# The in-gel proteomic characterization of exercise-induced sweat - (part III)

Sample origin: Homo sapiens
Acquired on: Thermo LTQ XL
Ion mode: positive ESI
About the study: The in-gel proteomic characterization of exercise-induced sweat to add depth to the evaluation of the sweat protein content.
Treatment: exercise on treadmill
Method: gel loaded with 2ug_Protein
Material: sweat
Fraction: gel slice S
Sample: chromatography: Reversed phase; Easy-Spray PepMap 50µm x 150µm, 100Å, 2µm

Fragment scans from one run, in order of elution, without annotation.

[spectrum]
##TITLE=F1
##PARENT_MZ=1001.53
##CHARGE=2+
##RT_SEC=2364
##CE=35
594.39 (9)
685.31 (16)
702.17 (17)
758.43 (40)
759.49 (11)
773.41 (15)
798.44 (9)
815.19 (11)
820.73 (9)
829.52 (58)
830.18 (52)
837.75 (13)
845.54 (34)
846.65 (10)
887.24 (12)
932.55 (76)
933.55 (27)
935.33 (18)
936.11 (8)
943.82 (33)
944.46 (100)
945.35 (11)
970.91 (11)
983.95 (30)
984.71 (18)
1045.68 (84)
1046.69 (36)
1070.81 (22)
1071.82 (9)
1157.35 (11)
1187.80 (62)
1188.87 (34)
1300.85 (29)
1301.77 (11)
1413.97 (15)
1545.11 (10)

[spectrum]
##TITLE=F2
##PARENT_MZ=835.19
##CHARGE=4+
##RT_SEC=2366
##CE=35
379.83 (15)
596.48 (16)
605.46 (18)
653.14 (31)
657.96 (14)
661.82 (13)
710.68 (18)
714.54 (17)
758.57 (68)
759.50 (37)
765.16 (85)
776.34 (12)
780.16 (62)
797.09 (20)
803.00 (66)
816.73 (37)
817.56 (54)
820.02 (25)
822.09 (100)
855.14 (21)
860.98 (18)
881.92 (17)
894.34 (13)
932.59 (26)
951.15 (24)
990.61 (13)
1008.83 (98)
1045.68 (18)
1065.11 (11)
1065.82 (19)
1069.27 (15)
1108.54 (13)
1203.66 (19)
1204.36 (16)
1247.54 (18)
1291.00 (41)

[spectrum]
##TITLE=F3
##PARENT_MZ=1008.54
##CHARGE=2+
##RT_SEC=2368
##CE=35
601.70 (15)
658.30 (10)
702.28 (7)
715.23 (8)
758.59 (28)
759.60 (9)
780.26 (21)
827.92 (12)
836.88 (100)
845.60 (31)
846.60 (8)
894.36 (12)
932.60 (65)
933.70 (23)
942.50 (20)
943.52 (7)
951.13 (69)
951.87 (64)
971.51 (54)
972.59 (19)
986.77 (6)
991.09 (12)
991.82 (20)
1045.62 (61)
1046.63 (25)
1084.66 (26)
1085.68 (13)
1153.78 (7)
1171.75 (12)
1201.82 (61)
1202.84 (24)
1240.61 (11)
1314.91 (21)
1316.00 (11)
1428.04 (12)
1429.06 (6)

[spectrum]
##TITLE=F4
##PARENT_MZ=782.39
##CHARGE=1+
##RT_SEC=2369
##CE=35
340.26 (4)
350.23 (2)
393.25 (3)
455.24 (4)
465.24 (25)
524.34 (3)
552.29 (9)
554.39 (9)
568.43 (3)
570.29 (3)
623.34 (11)
651.30 (7)
667.45 (100)
669.42 (42)
721.53 (3)
747.55 (2)
763.63 (4)
764.65 (21)
765.59 (27)

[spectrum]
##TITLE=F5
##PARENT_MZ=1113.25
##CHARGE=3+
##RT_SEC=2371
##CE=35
758.54 (10)
836.57 (10)
837.40 (6)
845.50 (11)
932.67 (14)
951.46 (24)
952.86 (14)
958.61 (5)
959.22 (16)
998.67 (26)
1004.65 (11)
1008.72 (5)
1026.71 (9)
1032.53 (6)
1038.37 (20)
1045.63 (15)
1046.64 (6)
1092.64 (5)
1094.60 (7)
1096.08 (5)
1201.74 (24)
1202.86 (8)
1203.99 (11)
1258.23 (9)
1259.07 (7)
1273.01 (6)
1332.04 (7)
1380.90 (7)
1389.04 (5)
1428.34 (8)
1429.13 (27)
1437.08 (6)
1437.73 (100)
1438.51 (29)
1666.72 (5)
1671.99 (6)

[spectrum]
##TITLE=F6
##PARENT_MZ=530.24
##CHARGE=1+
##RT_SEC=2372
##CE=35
187.10 (20)
203.13 (32)
213.25 (4)
215.01 (27)
229.15 (3)
282.95 (14)
284.11 (3)
300.16 (4)
301.37 (3)
302.27 (7)
310.26 (5)
316.12 (100)
318.23 (5)
327.60 (6)
328.22 (33)
397.33 (4)
399.25 (3)
413.17 (8)
415.10 (9)
416.88 (16)
425.18 (4)
431.25 (7)
443.20 (6)
458.15 (3)
466.42 (3)
471.11 (3)
484.44 (10)
485.31 (4)
486.30 (3)
494.10 (8)
495.28 (6)
502.16 (11)
510.16 (3)
512.16 (99)
513.30 (10)
520.05 (3)

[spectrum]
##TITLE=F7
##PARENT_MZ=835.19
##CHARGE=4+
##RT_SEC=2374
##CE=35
379.86 (16)
596.59 (14)
605.32 (12)
653.18 (19)
662.15 (13)
710.73 (13)
714.52 (13)
719.47 (14)
758.55 (58)
759.52 (25)
765.27 (75)
780.25 (47)
797.08 (17)
803.05 (46)
816.78 (26)
817.61 (35)
820.09 (15)
822.13 (100)
854.99 (14)
861.02 (12)
881.75 (18)
890.55 (10)
894.28 (10)
896.55 (12)
932.53 (17)
951.41 (15)
990.93 (12)
1008.92 (70)
1045.57 (15)
1065.26 (22)
1108.68 (10)
1203.95 (23)
1247.43 (14)
1282.04 (11)
1290.68 (12)
1291.40 (20)

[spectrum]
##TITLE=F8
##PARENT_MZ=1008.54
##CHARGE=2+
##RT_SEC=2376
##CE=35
601.68 (12)
658.12 (8)
714.65 (8)
758.53 (29)
780.07 (14)
827.71 (11)
828.49 (6)
836.21 (9)
836.82 (78)
845.55 (28)
846.58 (7)
894.17 (8)
932.61 (57)
933.62 (11)
941.95 (7)
942.72 (10)
951.36 (100)
969.64 (6)
971.62 (43)
972.56 (15)
976.06 (9)
989.98 (8)
990.82 (31)
991.66 (13)
1045.67 (63)
1046.73 (15)
1084.63 (27)
1085.74 (8)
1171.79 (11)
1201.79 (50)
1202.83 (13)
1240.70 (7)
1314.78 (20)
1315.94 (8)
1428.06 (13)
1559.03 (7)

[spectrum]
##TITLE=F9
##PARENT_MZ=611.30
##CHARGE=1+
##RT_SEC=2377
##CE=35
267.04 (12)
284.09 (14)
328.30 (26)
338.22 (24)
355.18 (20)
366.07 (13)
382.53 (16)
383.17 (48)
399.13 (13)
443.37 (15)
479.14 (18)
482.25 (12)
487.55 (21)
489.37 (15)
494.31 (15)
495.64 (28)
496.27 (66)
496.95 (19)
498.26 (11)
517.02 (18)
518.20 (12)
524.42 (9)
544.39 (10)
553.87 (9)
565.00 (22)
566.40 (19)
575.17 (12)
579.67 (12)
580.53 (9)
582.86 (13)
591.02 (19)
592.53 (40)
593.36 (100)
594.30 (16)
596.49 (17)
601.60 (37)

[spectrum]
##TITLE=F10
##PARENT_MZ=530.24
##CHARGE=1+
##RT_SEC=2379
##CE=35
187.14 (18)
203.01 (31)
215.05 (27)
229.08 (5)
283.05 (12)
298.16 (3)
299.56 (3)
300.23 (4)
301.23 (6)
302.22 (6)
310.25 (4)
316.18 (100)
318.16 (4)
328.12 (31)
397.24 (3)
399.17 (4)
413.25 (4)
414.47 (3)
415.32 (8)
416.57 (4)
417.23 (11)
425.28 (5)
431.21 (4)
443.18 (5)
458.33 (3)
470.82 (7)
484.14 (14)
485.10 (4)
486.10 (3)
494.24 (8)
495.14 (5)
502.35 (9)
511.43 (14)
512.20 (85)
513.24 (10)
521.24 (3)

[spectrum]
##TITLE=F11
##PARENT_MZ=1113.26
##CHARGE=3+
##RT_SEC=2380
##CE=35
601.59 (6)
758.68 (10)
836.78 (27)
845.42 (12)
932.44 (17)
947.03 (7)
951.32 (17)
953.37 (14)
958.83 (12)
959.49 (8)
992.69 (8)
993.45 (6)
998.61 (24)
1004.59 (20)
1038.41 (32)
1045.78 (15)
1046.81 (7)
1094.73 (11)
1095.60 (13)
1147.47 (11)
1201.62 (19)
1202.69 (11)
1203.98 (17)
1258.64 (11)
1281.84 (6)
1291.19 (6)
1314.93 (5)
1331.98 (9)
1380.85 (6)
1389.15 (12)
1420.68 (7)
1429.08 (35)
1429.88 (10)
1437.64 (100)
1438.46 (31)
1666.80 (7)

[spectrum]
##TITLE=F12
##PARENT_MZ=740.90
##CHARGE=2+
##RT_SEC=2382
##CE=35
487.23 (3)
522.88 (5)
536.77 (4)
545.00 (3)
554.55 (5)
575.37 (10)
579.29 (10)
593.34 (3)
602.83 (3)
604.68 (2)
609.95 (5)
610.93 (3)
611.91 (6)
615.90 (3)
618.85 (14)
627.42 (4)
645.75 (9)
650.83 (11)
654.44 (18)
659.45 (52)
668.42 (100)
707.67 (4)
715.96 (3)
718.87 (5)
722.25 (4)
723.18 (6)
724.81 (9)
757.52 (5)
822.61 (3)
858.60 (2)
921.66 (6)
973.60 (6)
1001.75 (2)
1034.75 (7)
1072.52 (3)
1149.71 (5)

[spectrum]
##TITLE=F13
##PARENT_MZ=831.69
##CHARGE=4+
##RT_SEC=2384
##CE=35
379.79 (21)
596.60 (23)
605.60 (21)
653.69 (19)
754.95 (13)
758.58 (57)
759.65 (51)
760.47 (27)
772.96 (27)
773.66 (20)
780.34 (29)
792.44 (12)
797.94 (22)
813.58 (22)
814.50 (23)
815.67 (16)
816.68 (31)
817.94 (45)
818.80 (100)
845.56 (12)
881.76 (12)
882.41 (12)
932.65 (18)
944.39 (28)
947.93 (19)
1000.53 (13)
1001.54 (41)
1002.19 (61)
1009.52 (34)
1045.67 (15)
1058.48 (40)
1069.18 (24)
1108.75 (19)
1196.92 (14)
1283.29 (12)
1284.14 (19)

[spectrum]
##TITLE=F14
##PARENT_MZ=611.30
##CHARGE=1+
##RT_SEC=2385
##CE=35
328.35 (20)
338.18 (11)
354.53 (19)
382.33 (11)
383.21 (58)
397.17 (11)
399.22 (14)
438.22 (18)
443.37 (20)
475.18 (16)
486.86 (10)
487.59 (22)
489.02 (20)
496.12 (100)
497.13 (35)
512.32 (14)
517.27 (23)
529.49 (12)
537.25 (13)
539.86 (11)
544.19 (27)
552.59 (20)
553.44 (18)
565.17 (23)
566.29 (10)
567.12 (15)
575.28 (14)
579.50 (16)
582.47 (14)
583.38 (11)
591.10 (18)
592.60 (70)
593.36 (55)
594.34 (36)
596.60 (16)
601.62 (42)

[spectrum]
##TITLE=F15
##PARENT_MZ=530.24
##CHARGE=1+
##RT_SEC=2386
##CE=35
187.12 (22)
203.06 (37)
215.03 (28)
229.16 (4)
283.07 (18)
298.13 (5)
300.12 (6)
301.32 (4)
302.24 (5)
310.24 (8)
316.12 (100)
318.14 (5)
328.13 (33)
369.02 (3)
397.13 (5)
399.12 (5)
413.11 (8)
414.23 (4)
415.06 (9)
417.13 (13)
425.35 (6)
431.29 (4)
443.30 (6)
466.12 (5)
470.49 (3)
471.32 (3)
484.26 (15)
485.25 (5)
494.23 (7)
495.26 (9)
502.22 (17)
508.68 (4)
509.74 (5)
511.54 (28)
512.31 (93)
513.25 (13)

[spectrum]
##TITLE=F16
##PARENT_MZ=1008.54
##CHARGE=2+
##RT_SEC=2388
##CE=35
601.59 (12)
702.46 (8)
714.39 (7)
758.50 (24)
780.17 (18)
828.40 (11)
836.77 (83)
845.46 (21)
856.48 (6)
894.04 (8)
896.82 (6)
914.55 (8)
932.49 (62)
933.48 (16)
941.80 (7)
942.71 (11)
951.35 (100)
971.60 (44)
972.66 (17)
976.40 (26)
978.44 (6)
990.43 (35)
991.35 (21)
993.70 (10)
1045.70 (49)
1046.67 (15)
1084.53 (24)
1153.61 (7)
1201.79 (52)
1202.85 (13)
1240.76 (14)
1314.89 (20)
1316.13 (8)
1428.10 (7)
1429.14 (6)
1559.18 (8)

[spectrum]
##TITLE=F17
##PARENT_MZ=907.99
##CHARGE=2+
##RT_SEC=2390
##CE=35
560.24 (5)
571.45 (3)
629.19 (4)
647.45 (5)
665.44 (2)
673.31 (5)
699.56 (6)
742.38 (11)
760.35 (26)
777.86 (2)
778.48 (9)
827.56 (3)
889.90 (5)
1037.67 (100)
1098.63 (3)
1150.72 (7)
1226.58 (2)
1237.67 (7)
1324.68 (12)
1373.65 (2)

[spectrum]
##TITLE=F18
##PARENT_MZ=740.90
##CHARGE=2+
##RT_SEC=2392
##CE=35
480.16 (3)
522.83 (4)
536.89 (7)
545.61 (3)
554.27 (6)
575.41 (7)
579.33 (10)
593.32 (6)
601.05 (4)
602.23 (6)
603.08 (3)
610.01 (8)
611.00 (4)
611.88 (6)
618.94 (18)
627.52 (6)
636.89 (4)
645.63 (8)
650.64 (13)
654.50 (22)
659.40 (56)
668.45 (100)
707.46 (5)
715.96 (5)
719.04 (8)
721.54 (3)
722.30 (5)
723.29 (7)
724.80 (11)
757.56 (4)
921.60 (7)
973.66 (5)
1034.36 (4)
1034.97 (5)
1072.56 (4)
1149.70 (6)

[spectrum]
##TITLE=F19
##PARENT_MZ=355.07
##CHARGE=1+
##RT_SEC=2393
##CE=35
266.99 (100)
284.45 (4)
285.08 (12)
336.34 (2)
337.11 (5)
339.09 (4)

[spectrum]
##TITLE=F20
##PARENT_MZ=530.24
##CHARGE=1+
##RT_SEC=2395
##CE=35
187.12 (19)
203.06 (36)
215.06 (31)
229.04 (4)
283.00 (17)
298.15 (4)
300.21 (5)
301.19 (6)
302.08 (4)
316.12 (100)
318.25 (5)
328.16 (35)
397.08 (8)
399.00 (5)
412.82 (5)
413.51 (6)
415.30 (7)
416.22 (5)
417.27 (16)
425.09 (4)
431.16 (5)
443.29 (4)
471.08 (6)
472.11 (4)
484.18 (12)
485.20 (6)
486.15 (5)
494.22 (8)
495.30 (6)
499.65 (4)
502.26 (14)
510.40 (4)
511.70 (34)
512.34 (79)
513.25 (20)
520.88 (4)

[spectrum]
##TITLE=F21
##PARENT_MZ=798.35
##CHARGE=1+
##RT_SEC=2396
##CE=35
499.27 (2)
639.43 (4)
649.35 (3)
653.36 (3)
665.42 (3)
667.27 (4)
668.70 (2)
669.50 (7)
683.43 (20)
684.93 (4)
685.56 (4)
732.53 (3)
733.40 (6)
745.48 (6)
750.43 (9)
751.50 (6)
754.39 (3)
761.08 (2)
762.39 (13)
763.44 (55)
765.75 (2)
768.36 (9)
778.94 (5)
780.44 (91)
781.53 (100)
782.96 (4)
785.31 (2)

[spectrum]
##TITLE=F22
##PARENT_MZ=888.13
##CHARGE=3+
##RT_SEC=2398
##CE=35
601.45 (11)
602.16 (4)
612.26 (6)
658.10 (6)
714.37 (6)
758.53 (13)
780.28 (10)
795.54 (6)
800.84 (4)
833.67 (5)
836.44 (7)
837.34 (7)
845.68 (6)
848.97 (5)
857.46 (4)
865.00 (5)
870.96 (39)
876.22 (7)
876.88 (55)
932.65 (12)
935.87 (4)
951.11 (23)
951.73 (17)
1009.04 (100)
1045.60 (7)
1065.16 (35)
1065.86 (30)
1107.57 (5)
1115.73 (20)
1116.39 (22)
1172.82 (14)
1173.48 (13)
1192.97 (16)
1201.17 (20)
1201.95 (28)
1264.00 (5)

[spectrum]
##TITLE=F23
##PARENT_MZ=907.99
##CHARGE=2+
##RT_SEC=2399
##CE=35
378.17 (2)
491.24 (2)
560.15 (5)
571.43 (3)
629.23 (4)
647.27 (8)
665.28 (4)
673.22 (5)
699.44 (7)
700.52 (2)
742.29 (11)
743.38 (4)
759.85 (2)
760.46 (23)
761.51 (6)
775.96 (3)
778.37 (11)
779.45 (3)
827.38 (3)
890.26 (9)
891.42 (2)
893.85 (4)
970.58 (2)
1037.65 (100)
1038.70 (27)
1098.49 (3)
1150.70 (6)
1151.75 (3)
1237.62 (5)
1238.77 (3)
1324.76 (13)
1325.77 (4)

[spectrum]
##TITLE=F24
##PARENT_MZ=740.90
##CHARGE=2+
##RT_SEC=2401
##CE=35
487.25 (9)
536.82 (7)
545.20 (6)
560.41 (4)
575.42 (10)
579.33 (11)
605.02 (5)
609.91 (9)
610.99 (7)
612.02 (7)
618.84 (15)
627.53 (6)
636.65 (5)
641.58 (5)
645.78 (7)
650.66 (11)
654.38 (18)
659.47 (54)
668.36 (100)
694.74 (4)
703.97 (5)
705.11 (6)
707.65 (5)
719.04 (20)
721.90 (11)
722.89 (24)
724.71 (11)
731.41 (7)
757.62 (5)
858.66 (4)
921.44 (8)
973.63 (5)
1001.85 (4)
1002.94 (6)
1034.66 (8)
1149.80 (6)

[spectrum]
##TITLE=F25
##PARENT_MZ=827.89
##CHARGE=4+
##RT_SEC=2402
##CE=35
639.90 (4)
651.08 (6)
653.35 (4)
707.96 (6)
711.40 (4)
755.06 (4)
758.52 (7)
759.61 (4)
773.31 (20)
774.32 (4)
778.23 (4)
791.42 (4)
793.14 (4)
808.29 (5)
809.47 (9)
810.51 (12)
812.55 (4)
814.57 (8)
816.35 (4)
817.15 (6)
873.89 (4)
932.55 (4)
942.69 (4)
943.94 (6)
944.83 (8)
948.70 (3)
950.62 (4)
992.92 (4)
993.76 (15)
1001.62 (10)
1002.38 (15)
1027.56 (5)
1036.68 (9)
1037.40 (100)
1045.61 (4)
1058.33 (4)

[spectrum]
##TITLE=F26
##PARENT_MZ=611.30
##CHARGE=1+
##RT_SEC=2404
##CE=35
328.15 (27)
337.95 (10)
383.04 (67)
399.17 (15)
438.40 (14)
478.34 (11)
479.37 (14)
487.66 (14)
489.10 (13)
495.50 (22)
496.26 (52)
497.15 (32)
498.34 (11)
516.97 (13)
525.11 (15)
526.24 (11)
544.16 (14)
545.13 (12)
551.88 (12)
553.10 (10)
563.89 (9)
565.11 (17)
566.27 (27)
567.09 (14)
574.65 (14)
575.40 (12)
583.10 (18)
588.39 (14)
591.06 (14)
592.65 (100)
593.44 (68)
594.28 (34)
596.81 (10)
601.17 (13)
601.80 (21)
610.95 (10)

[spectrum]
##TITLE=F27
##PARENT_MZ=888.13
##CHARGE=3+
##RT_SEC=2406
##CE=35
601.54 (18)
658.19 (9)
758.55 (20)
776.54 (7)
780.00 (12)
795.84 (9)
827.94 (8)
833.43 (6)
836.88 (26)
845.60 (13)
857.64 (9)
869.87 (12)
871.00 (66)
876.21 (11)
876.97 (100)
932.61 (20)
951.35 (49)
952.27 (7)
1000.25 (8)
1008.73 (78)
1009.36 (68)
1045.68 (15)
1046.74 (9)
1065.20 (48)
1065.91 (54)
1106.84 (7)
1115.98 (47)
1164.08 (10)
1164.96 (7)
1173.09 (34)
1192.59 (14)
1193.61 (8)
1201.56 (58)
1202.34 (9)
1241.19 (7)
1264.03 (7)

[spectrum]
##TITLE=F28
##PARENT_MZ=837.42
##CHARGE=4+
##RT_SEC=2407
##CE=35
711.00 (18)
741.22 (79)
758.44 (23)
759.50 (22)
761.44 (18)
767.30 (39)
779.02 (47)
781.52 (16)
804.78 (29)
807.49 (22)
816.71 (39)
818.15 (28)
819.46 (66)
820.48 (23)
823.59 (40)
824.60 (41)
825.30 (17)
883.54 (24)
891.45 (20)
896.18 (33)
932.59 (19)
933.55 (18)
955.42 (17)
961.19 (17)
966.50 (53)
1010.51 (26)
1015.49 (59)
1021.27 (45)
1045.90 (18)
1046.66 (25)
1053.57 (76)
1060.81 (17)
1066.57 (100)
1072.54 (99)
1097.01 (20)
1167.77 (19)

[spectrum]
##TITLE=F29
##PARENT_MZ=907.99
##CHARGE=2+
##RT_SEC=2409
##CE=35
491.32 (3)
560.13 (5)
571.51 (3)
629.12 (5)
630.37 (2)
647.37 (5)
665.21 (3)
673.31 (4)
674.20 (2)
699.40 (7)
732.49 (3)
742.31 (13)
743.48 (2)
760.36 (33)
761.50 (7)
778.39 (15)
827.46 (3)
886.05 (2)
887.60 (2)
890.22 (9)
890.97 (4)
893.96 (2)
895.80 (3)
896.71 (3)
1037.63 (100)
1038.67 (32)
1150.80 (8)
1237.70 (6)
1324.73 (11)
1325.78 (6)
1373.62 (2)
1437.90 (2)

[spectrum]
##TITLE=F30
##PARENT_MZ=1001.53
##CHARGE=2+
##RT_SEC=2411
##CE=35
572.39 (8)
594.47 (9)
702.41 (13)
758.44 (31)
759.44 (10)
820.89 (8)
829.55 (64)
830.23 (54)
837.50 (11)
845.64 (32)
887.38 (14)
927.16 (12)
932.60 (58)
933.63 (27)
935.33 (25)
936.13 (17)
943.39 (9)
944.38 (100)
945.29 (11)
955.72 (8)
970.10 (10)
983.45 (22)
984.45 (33)
986.79 (9)
1045.73 (62)
1046.69 (24)
1070.59 (20)
1071.80 (10)
1157.48 (9)
1187.83 (63)
1188.83 (20)
1300.87 (23)
1301.93 (9)
1414.26 (10)
1488.92 (10)
1741.43 (9)

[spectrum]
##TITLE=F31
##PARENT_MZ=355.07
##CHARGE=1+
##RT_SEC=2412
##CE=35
266.98 (100)
285.06 (12)
337.00 (7)
338.96 (4)

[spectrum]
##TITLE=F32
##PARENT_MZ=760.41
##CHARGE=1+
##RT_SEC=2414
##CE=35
383.12 (5)
443.21 (3)
496.19 (6)
512.19 (3)
530.35 (6)
546.33 (3)
583.28 (3)
593.33 (3)
594.34 (2)
601.23 (4)
611.29 (64)
629.31 (100)
742.34 (11)

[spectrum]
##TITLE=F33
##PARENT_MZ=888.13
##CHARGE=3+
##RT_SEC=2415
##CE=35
601.65 (22)
758.50 (16)
759.50 (7)
780.16 (11)
795.60 (11)
809.48 (9)
822.18 (7)
833.36 (6)
836.83 (15)
845.55 (9)
856.86 (7)
858.14 (7)
866.39 (9)
869.75 (10)
870.89 (51)
871.71 (10)
876.13 (12)
876.94 (100)
932.62 (16)
951.19 (25)
951.84 (25)
1000.08 (7)
1008.68 (57)
1009.34 (71)
1045.61 (13)
1046.63 (9)
1065.15 (38)
1065.91 (41)
1107.05 (8)
1116.03 (47)
1173.01 (26)
1192.55 (9)
1193.33 (8)
1201.53 (63)
1202.35 (8)
1240.84 (6)

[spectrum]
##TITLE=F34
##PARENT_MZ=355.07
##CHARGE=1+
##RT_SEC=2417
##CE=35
266.99 (100)
284.98 (17)
336.36 (3)
337.11 (6)
339.16 (5)

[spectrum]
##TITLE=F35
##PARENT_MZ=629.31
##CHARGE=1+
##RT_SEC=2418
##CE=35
302.06 (4)
314.11 (2)
328.19 (4)
383.16 (8)
401.27 (6)
415.15 (3)
417.30 (4)
443.27 (6)
486.16 (2)
493.15 (3)
494.21 (3)
496.28 (12)
497.59 (3)
498.34 (6)
506.92 (4)
512.21 (9)
513.66 (2)
514.26 (9)
515.54 (5)
530.30 (4)
539.34 (2)
569.96 (3)
583.24 (7)
584.31 (5)
593.10 (8)
593.92 (3)
601.59 (5)
609.17 (3)
611.18 (100)
612.04 (3)
618.97 (2)
619.61 (2)
620.53 (4)

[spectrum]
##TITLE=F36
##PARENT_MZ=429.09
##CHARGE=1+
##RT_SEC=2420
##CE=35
318.98 (5)
341.05 (100)
358.09 (6)
358.85 (5)
410.19 (3)
411.08 (13)

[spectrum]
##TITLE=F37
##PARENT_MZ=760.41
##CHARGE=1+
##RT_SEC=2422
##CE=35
383.23 (5)
443.21 (3)
496.17 (7)
512.14 (2)
530.26 (5)
546.29 (2)
583.31 (3)
593.33 (3)
594.25 (2)
601.40 (4)
611.29 (62)
629.25 (100)
741.87 (3)
742.49 (9)

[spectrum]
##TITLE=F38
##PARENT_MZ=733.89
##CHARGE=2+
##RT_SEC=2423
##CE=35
480.24 (4)
487.11 (4)
517.93 (4)
522.79 (5)
536.82 (7)
545.54 (4)
554.61 (6)
561.39 (4)
575.37 (18)
579.30 (16)
593.26 (4)
602.74 (7)
609.92 (12)
611.05 (5)
611.88 (6)
618.91 (19)
620.39 (10)
636.68 (3)
645.60 (14)
650.37 (5)
650.98 (6)
654.45 (27)
659.43 (57)
668.48 (100)
707.43 (6)
716.02 (6)
757.46 (7)
822.48 (6)
858.48 (4)
921.62 (13)
973.53 (8)
987.65 (4)
1034.61 (16)
1072.54 (6)
1102.71 (5)
1149.61 (9)

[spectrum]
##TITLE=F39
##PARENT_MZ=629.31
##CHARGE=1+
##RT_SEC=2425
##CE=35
302.02 (3)
328.35 (4)
382.58 (2)
383.26 (7)
401.25 (3)
417.17 (4)
443.35 (7)
466.14 (2)
493.15 (5)
494.19 (4)
496.25 (14)
497.61 (4)
507.58 (2)
512.16 (6)
514.23 (10)
515.23 (3)
516.30 (6)
530.32 (4)
565.58 (2)
566.37 (3)
583.07 (10)
584.16 (4)
584.99 (3)
593.33 (7)
594.33 (5)
601.36 (8)
609.03 (4)
611.23 (100)
612.20 (2)
619.69 (3)

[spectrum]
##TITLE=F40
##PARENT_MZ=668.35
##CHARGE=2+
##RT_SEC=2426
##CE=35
456.58 (14)
528.07 (15)
545.39 (38)
552.34 (16)
553.78 (27)
554.55 (40)
561.27 (16)
575.40 (80)
579.55 (35)
593.44 (13)
595.58 (15)
602.06 (27)
602.98 (39)
607.85 (14)
609.14 (27)
609.98 (26)
611.56 (46)
619.03 (40)
623.94 (27)
630.12 (22)
632.04 (36)
636.69 (16)
637.93 (16)
645.27 (25)
646.15 (22)
649.42 (49)
650.27 (100)
651.11 (33)
654.44 (50)
657.14 (13)
659.41 (99)
707.55 (42)
739.49 (16)
757.51 (31)
822.56 (23)
1008.51 (22)
